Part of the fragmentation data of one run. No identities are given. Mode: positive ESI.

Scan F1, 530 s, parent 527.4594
142.935 25
157.030 27
158.956 35
176.137 26
184.891 39
188.913 25
190.904 128
191.902 54
194.061 28
208.912 51
236.235 76
237.241 27
247.197 45
269.923 29
311.306 28
358.916 27
414.419 26
445.694 33
478.371 30
479.437 95
492.485 42
508.527 39
509.412 28
509.442 38
510.446 61
512.386 26
525.442 90
527.456 999

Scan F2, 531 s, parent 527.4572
113.913 64
137.132 77
187.061 72
190.902 357
192.901 79
193.134 67
194.089 92
205.187 72
212.060 79
216.935 97
219.220 92
226.951 119
236.237 441
252.876 102
254.250 141
275.258 64
408.836 84
412.788 67
443.317 69
444.724 84
478.451 109
487.321 72
508.464 74
509.483 109
510.455 102
525.406 94
525.440 176
527.459 999

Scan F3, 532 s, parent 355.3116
83.081 47
121.105 43
131.041 36
140.014 32
141.129 24
142.127 41
150.019 35
158.085 74
159.111 47
171.094 81
172.097 28
184.890 166
199.123 32
199.143 31
218.026 31
270.206 59
273.185 32
297.179 36
308.899 25
313.214 46
330.038 47
336.237 101
339.335 24
347.935 43
355.315 999

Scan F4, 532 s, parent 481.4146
76.016 27
90.973 21
111.119 20
164.909 29
171.094 21
173.019 21
175.035 27
184.886 26
193.140 26
226.944 22
235.100 25
275.183 23
283.257 23
285.813 24
314.852 39
342.140 21
347.800 31
375.215 24
380.678 34
433.802 27
439.314 25
451.406 69
463.411 36
464.408 34
478.430 22
478.510 21
479.391 39
481.415 999

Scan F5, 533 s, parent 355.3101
81.053 20
131.081 20
159.116 47
171.094 121
172.094 38
177.057 27
184.069 25
184.888 21
187.057 25
190.890 24
193.157 27
206.897 26
213.135 18
242.854 21
249.186 20
255.184 17
266.152 27
282.066 33
298.231 24
308.340 27
320.307 35
331.911 19
335.031 26
336.237 55
337.259 21
353.091 18
353.241 20
355.314 999

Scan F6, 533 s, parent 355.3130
82.943 74
87.037 55
91.052 51
106.966 42
107.085 59
109.101 44
119.085 59
124.027 46
159.116 42
160.112 59
168.970 70
169.073 44
171.097 63
172.101 51
178.040 57
185.044 44
187.132 78
190.903 42
213.152 44
271.201 46
291.269 65
306.920 42
311.310 65
312.323 42
332.315 57
340.138 72
341.208 51
355.313 999

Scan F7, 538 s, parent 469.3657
89.060 26
123.083 38
160.990 38
162.907 26
184.887 77
185.050 32
185.890 41
191.173 29
197.081 38
200.950 26
234.171 24
237.116 38
254.980 35
255.924 38
282.808 24
284.830 41
302.827 29
336.917 30
352.802 50
355.028 36
426.731 30
466.438 141
466.526 29
467.320 44
467.386 35
467.451 38
467.795 35
469.365 999

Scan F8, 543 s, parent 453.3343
83.085 34
90.978 27
97.069 35
163.147 27
174.158 31
184.896 34
187.037 962
188.040 94
205.042 55
206.058 29
263.949 31
284.797 38
284.832 51
287.816 27
318.848 29
327.986 26
334.806 26
357.793 48
385.301 38
412.970 29
426.279 37
436.413 66
437.431 29
450.371 26
450.741 35
451.223 31
451.362 33
453.334 999

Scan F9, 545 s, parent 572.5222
137.055 258
137.136 322
140.070 236
148.060 215
175.137 301
185.894 215
190.013 236
233.116 247
233.905 322
238.909 215
264.261 269
265.257 269
266.252 236
270.280 290
284.284 236
286.124 483
287.888 322
428.319 247
502.946 279
536.503 301
536.780 226
539.397 236
554.513 494
555.198 365
569.266 322
570.364 269
570.530 236
572.520 999

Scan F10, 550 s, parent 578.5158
83.085 45
136.121 43
179.069 49
194.156 43
226.950 39
245.079 39
264.251 60
280.235 56
282.275 39
282.293 51
299.311 41
305.254 39
321.234 159
346.900 41
352.798 39
371.172 41
410.757 62
415.793 41
464.962 43
471.463 51
530.457 47
556.575 49
575.418 161
575.486 137
576.316 62
576.422 131
576.499 229
578.508 999

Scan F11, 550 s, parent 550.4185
83.087 123
91.054 163
107.083 276
109.103 229
119.089 123
134.108 126
135.117 146
137.095 183
141.069 203
145.100 193
147.103 186
157.103 282
158.107 199
171.116 216
173.133 306
183.119 232
197.134 385
199.145 133
202.170 129
209.135 146
219.181 126
275.180 149
298.347 232
368.329 133
458.368 242
534.496 136
536.524 176
550.420 999

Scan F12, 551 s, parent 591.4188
105.057 62
140.973 45
157.992 46
159.095 53
166.037 45
176.999 48
184.890 83
264.273 98
291.222 46
314.271 72
318.995 55
329.093 48
335.254 74
337.281 77
348.826 53
354.811 65
358.745 57
421.738 50
485.327 62
534.403 60
587.552 117
588.159 67
588.500 67
588.554 213
588.886 64
589.440 84
589.545 76
591.422 999

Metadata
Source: Homo sapiens
MS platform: impact
Run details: clinical group: healthy; time: day 0; extract: ethanol-water (9:1); method: C18 reverse phase, ESI positive, Maxis Impact HD; material: feces
Data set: Malawi Legume Study
Accession: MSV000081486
